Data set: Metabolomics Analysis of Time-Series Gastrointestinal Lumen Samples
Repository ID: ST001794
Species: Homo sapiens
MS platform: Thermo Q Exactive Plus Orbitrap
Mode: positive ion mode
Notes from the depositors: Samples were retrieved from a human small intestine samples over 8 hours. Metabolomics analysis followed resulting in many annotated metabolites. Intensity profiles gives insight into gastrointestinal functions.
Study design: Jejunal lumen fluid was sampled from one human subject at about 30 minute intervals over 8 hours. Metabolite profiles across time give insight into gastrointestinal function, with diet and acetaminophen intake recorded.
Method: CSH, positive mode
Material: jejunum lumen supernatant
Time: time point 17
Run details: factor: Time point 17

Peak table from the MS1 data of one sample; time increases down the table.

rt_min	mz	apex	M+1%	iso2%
0.45	151.1124	6.7e5	-	-
0.45	352.2338	6.7e5	-	-
0.45	376.2244	6.6e5	23	-
0.45	211.1451	5.8e5	-	-
0.45	170.1182	5.6e5	-	-
0.45	193.1445	5.3e5	-	-
0.45	188.1289	5.3e5	-	-
0.45	210.1109	5.2e5	-	-
0.45	230.1761	4.9e5	-	-
0.45	203.1399	4.9e5	-	-
0.45	288.1820	4.5e5	-	-
0.45	603.3510	4.2e5	-	-
0.45	279.1717	4.0e5	-	-
0.45	155.1073	3.9e5	-	-
0.45	186.1496	3.9e5	-	-
0.45	790.4173	3.6e5	34	-
0.45	274.2135	3.5e5	-	-
0.45	207.0596	3.5e5	-	-
0.45	269.1373	3.3e5	-	-
0.45	360.1932	3.1e5	-	-
0.45	235.1815	3.0e5	-	-
0.45	625.3331	3.0e5	-	-
0.45	579.3534	2.9e5	-	-
0.45	154.1233	2.9e5	-	-
0.45	169.0865	2.8e5	-	-
0.45	122.0970	2.6e5	-	-
0.45	563.3587	2.5e5	-	-
0.45	309.1820	2.4e5	-	-
0.45	214.1096	2.3e5	-	-
0.45	197.1293	2.3e5	-	-
0.45	238.2025	2.3e5	-	-
0.45	496.3117	2.2e5	-	-
0.45	561.3613	2.2e5	-	-
0.45	138.0920	2.1e5	-	-
0.45	323.1705	2.1e5	-	-
0.45	318.1826	2.0e5	-	-
0.45	577.3372	2.0e5	-	-
0.45	371.1808	2.0e5	-	-
0.45	153.0917	1.9e5	-	-
0.45	186.1134	1.8e5	-	-
0.45	260.1510	1.8e5	-	-
0.45	627.3540	1.8e5	-	-
0.45	310.2120	1.7e5	-	-
0.45	156.1027	1.7e5	-	-
0.45	316.2133	1.6e5	-	-
0.45	341.1585	1.6e5	-	-
0.45	165.1129	1.6e5	-	-
0.45	142.1232	1.6e5	-	-
0.45	241.2045	1.6e5	-	-
0.45	342.2403	1.6e5	-	-
0.45	575.3216	1.6e5	-	-
0.45	290.1612	1.6e5	-	-
0.45	307.1666	1.5e5	-	-
0.45	887.4706	1.5e5	-	-
0.45	294.1924	1.5e5	-	-
0.45	144.1753	1.5e5	-	-
0.45	319.1666	1.4e5	-	-
0.45	272.1869	1.4e5	-	-
0.45	269.1872	1.4e5	-	-
0.45	271.1169	1.4e5	-	-
0.45	324.2274	1.4e5	-	-
0.45	257.1871	1.4e5	-	-
0.45	238.1433	1.3e5	-	-
0.45	329.1588	1.3e5	-	-
0.45	285.1324	1.2e5	-	-
0.45	319.1302	1.2e5	-	-
0.45	210.1862	1.1e5	-	-
0.45	141.9593	1.1e5	-	-
0.45	167.0135	1.1e5	-	-
0.45	225.1333	1.1e5	-	-
0.45	269.1487	1.1e5	-	-
0.45	258.2077	1.1e5	-	-
0.46	214.0810	7.5e5	-	-
0.46	439.2935	7.2e5	31	-
0.46	523.2577	6.3e5	34	-
0.46	217.1554	5.5e5	-	-
0.46	331.1878	5.3e5	-	-
0.46	270.2189	3.9e5	-	-
0.46	245.1871	3.8e5	-	-
0.46	308.1869	3.2e5	-	-
0.46	133.1018	3.1e5	-	-
0.46	227.2127	3.0e5	-	-
0.46	183.1025	3.0e5	-	-
0.46	233.1870	2.9e5	-	-
0.46	290.1976	2.9e5	-	-
0.46	326.2088	2.6e5	-	-
0.46	607.3839	2.5e5	-	-
0.46	965.5717	2.5e5	-	-
0.46	274.1661	2.3e5	-	-
0.46	459.2619	2.3e5	-	-
0.46	292.2129	2.2e5	-	-
0.46	168.1390	2.1e5	-	-
0.46	330.2291	2.0e5	-	-
0.46	515.3182	2.0e5	42	-
0.46	272.1507	1.7e5	-	-
0.46	332.2083	1.6e5	-	-
0.46	328.2245	1.5e5	-	-
0.46	137.0968	1.4e5	-	-
0.46	300.1820	1.3e5	-	-
0.46	417.2144	1.2e5	-	-
